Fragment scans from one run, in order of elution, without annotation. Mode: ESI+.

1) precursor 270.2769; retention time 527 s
# s (>20%)
270.277
# m (5-20%)
187.149
# w (<5%)
97.064 / 159.119 / 193.189 / 227.101 / 229.101 / 231.121 / 242.210

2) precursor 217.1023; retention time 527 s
# s (>20%)
76.824 / 173.082 / 217.105
# m (5-20%)
198.141

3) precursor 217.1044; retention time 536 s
# s (>20%)
217.104
# m (5-20%)
111.080
# w (<5%)
175.090

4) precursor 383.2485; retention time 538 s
# s (>20%)
338.344 / 342.223 / 343.231 / 344.214
# m (5-20%)
184.888 / 217.104 / 232.137 / 246.112 / 295.154 / 315.170 / 315.214 / 317.218 / 352.351 / 381.234

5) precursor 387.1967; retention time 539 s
# s (>20%)
341.190 / 385.246 / 387.197
# m (5-20%)
167.067 / 275.131 / 295.175 / 317.201 / 321.339 / 345.214 / 384.283 / 385.060 / 385.163

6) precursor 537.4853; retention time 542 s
# s (>20%)
537.486
# m (5-20%)
98.105 / 251.046 / 281.287 / 282.259 / 282.301 / 299.309 / 535.455
# w (<5%)
306.969 / 475.311 / 520.550 / 535.267 / 535.299 / 535.569

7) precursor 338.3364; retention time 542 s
# s (>20%)
86.056 / 97.099 / 179.071 / 185.181 / 209.075 / 226.205 / 233.228 / 248.242 / 254.259 / 255.136 / 265.099 / 281.213 / 304.310

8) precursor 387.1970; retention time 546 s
# s (>20%)
387.193
# m (5-20%)
252.992 / 293.137 / 368.987 / 372.233 / 385.228
# w (<5%)
371.213

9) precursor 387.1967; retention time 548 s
# s (>20%)
328.329 / 329.324 / 330.997 / 341.195 / 385.224 / 387.200
# m (5-20%)
326.034 / 330.326 / 339.340

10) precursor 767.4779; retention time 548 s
# s (>20%)
198.972 / 537.501 / 767.476
# m (5-20%)
101.070 / 203.129 / 287.210 / 354.942 / 475.245 / 476.199 / 538.490 / 593.549 / 598.258 / 765.299 / 765.491

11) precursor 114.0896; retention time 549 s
# s (>20%)
114.091
# m (5-20%)
110.511

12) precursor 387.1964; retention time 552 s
# s (>20%)
387.200
# m (5-20%)
125.094 / 251.004 / 255.080 / 283.114 / 325.228 / 329.023 / 341.188 / 385.263
# w (<5%)
385.158 / 385.296

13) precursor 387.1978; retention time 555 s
# s (>20%)
115.060 / 387.196
# m (5-20%)
338.327
# w (<5%)
297.821

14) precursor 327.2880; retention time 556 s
# s (>20%)
327.286
# m (5-20%)
171.098 / 232.859 / 269.232 / 270.275 / 307.171

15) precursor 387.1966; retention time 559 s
# s (>20%)
385.260 / 387.200
# m (5-20%)
223.033 / 253.108 / 341.159 / 341.189 / 354.303 / 385.188

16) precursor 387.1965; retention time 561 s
# s (>20%)
387.195
# m (5-20%)
216.026 / 338.343 / 341.184 / 385.256
# w (<5%)
325.060

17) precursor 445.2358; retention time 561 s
# s (>20%)
445.237
# m (5-20%)
311.113
# w (<5%)
400.152

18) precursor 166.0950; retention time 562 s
# s (>20%)
166.097
# m (5-20%)
124.085

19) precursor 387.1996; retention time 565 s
# s (>20%)
177.092 / 178.124 / 237.213 / 329.171 / 387.194
# m (5-20%)
273.157 / 327.074 / 339.336 / 385.198

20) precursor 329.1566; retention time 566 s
# s (>20%)
329.159
# m (5-20%)
263.880 / 271.235

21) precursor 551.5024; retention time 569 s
# s (>20%)
551.501
# m (5-20%)
109.099
# w (<5%)
95.079 / 97.094 / 111.118 / 117.955 / 169.161 / 179.183 / 210.143 / 213.026 / 255.962 / 296.256 / 507.427 / 549.262

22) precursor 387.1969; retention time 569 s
# s (>20%)
385.252 / 387.197
# m (5-20%)
185.052 / 190.088 / 340.019 / 341.187 / 369.237
# w (<5%)
385.088 / 385.114

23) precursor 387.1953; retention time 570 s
# s (>20%)
341.189 / 385.189 / 385.242 / 385.261 / 385.299

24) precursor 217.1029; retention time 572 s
# s (>20%)
151.936 / 176.948 / 181.979

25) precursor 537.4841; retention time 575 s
# s (>20%)
537.484
# m (5-20%)
95.089 / 109.104 / 127.111 / 151.148 / 154.062 / 238.109 / 255.243 / 277.148 / 283.286 / 388.991 / 397.793 / 521.490 / 534.559

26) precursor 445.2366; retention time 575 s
# s (>20%)
217.156 / 298.115 / 335.832 / 399.218 / 400.235 / 443.278 / 443.322

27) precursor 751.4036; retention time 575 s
# s (>20%)
695.354 / 709.373 / 710.381 / 711.371 / 712.378
# m (5-20%)
195.005 / 198.970 / 327.289 / 333.059 / 471.137 / 565.511 / 653.304 / 693.357 / 694.354

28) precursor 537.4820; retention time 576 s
# s (>20%)
95.086 / 282.271 / 537.476
# m (5-20%)
109.093 / 195.098 / 205.117 / 281.289 / 299.299 / 300.300 / 301.307 / 364.807 / 420.230 / 481.857
# w (<5%)
535.239

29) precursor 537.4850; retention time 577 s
# s (>20%)
282.279 / 537.492
# m (5-20%)
95.084 / 126.058 / 221.117 / 281.292 / 305.163 / 322.135 / 341.163 / 362.238 / 363.796 / 366.177 / 424.162 / 475.294

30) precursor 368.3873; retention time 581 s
# s (>20%)
368.384
# m (5-20%)
279.167

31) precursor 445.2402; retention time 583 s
# s (>20%)
445.239
# m (5-20%)
272.976 / 399.226 / 443.224

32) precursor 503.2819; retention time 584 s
# s (>20%)
457.287 / 501.338 / 503.286
# m (5-20%)
183.212 / 291.992 / 353.246 / 399.242 / 445.330 / 458.254

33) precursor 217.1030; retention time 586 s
# s (>20%)
80.942 / 117.955 / 176.060

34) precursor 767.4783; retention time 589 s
# s (>20%)
198.971 / 767.476
# m (5-20%)
199.965 / 257.030 / 309.087 / 315.215 / 390.252 / 449.234 / 462.047 / 537.485 / 655.580 / 763.461 / 765.504
# w (<5%)
288.200

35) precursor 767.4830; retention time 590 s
# s (>20%)
767.486
# m (5-20%)
178.997 / 198.973 / 257.016 / 287.190 / 300.259 / 315.230 / 371.233 / 423.185 / 475.254 / 497.223 / 537.490 / 640.986
# w (<5%)
427.163

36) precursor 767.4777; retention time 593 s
# s (>20%)
198.970 / 767.486
# m (5-20%)
176.994 / 216.986 / 226.946 / 315.220 / 424.198 / 430.907 / 497.219
# w (<5%)
102.076 / 416.898 / 423.202 / 457.225 / 694.449

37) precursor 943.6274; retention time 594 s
# s (>20%)
158.963 / 943.632
# m (5-20%)
226.952 / 242.922 / 348.303 / 362.887 / 405.135 / 430.917 / 446.801 / 450.921 / 565.495 / 645.342 / 646.363 / 915.614

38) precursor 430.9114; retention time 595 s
# s (>20%)
226.950
# m (5-20%)
90.973 / 158.957 / 226.893 / 226.918 / 294.934 / 309.082 / 362.922
# w (<5%)
125.092 / 160.953 / 268.055 / 287.978 / 351.089 / 428.243

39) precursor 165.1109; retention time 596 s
# s (>20%)
165.110
# m (5-20%)
107.055 / 123.081 / 124.085 / 125.083 / 148.090 / 153.961

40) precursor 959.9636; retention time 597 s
# s (>20%)
959.974
# m (5-20%)
226.946 / 250.935 / 268.908 / 297.916 / 367.954 / 419.314 / 494.806 / 508.108 / 530.730 / 630.059 / 838.376 / 891.307 / 957.938

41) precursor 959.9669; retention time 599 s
# s (>20%)
959.972
# m (5-20%)
289.934 / 683.551 / 957.998
# w (<5%)
218.787 / 227.124 / 426.936 / 588.054 / 633.070 / 693.938 / 778.623 / 795.478 / 852.136 / 852.732

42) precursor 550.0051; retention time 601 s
# s (>20%)
115.960 / 131.972 / 133.964 / 167.029 / 167.940 / 172.990 / 247.929 / 250.907 / 321.934 / 433.949 / 447.274 / 451.961 / 526.962 / 528.002

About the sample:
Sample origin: Staphylococcus aureus
Instrument: maXis
Extract: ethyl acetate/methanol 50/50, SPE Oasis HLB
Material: bacterial isolate extract
Clinical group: atopic dermatitis
Project: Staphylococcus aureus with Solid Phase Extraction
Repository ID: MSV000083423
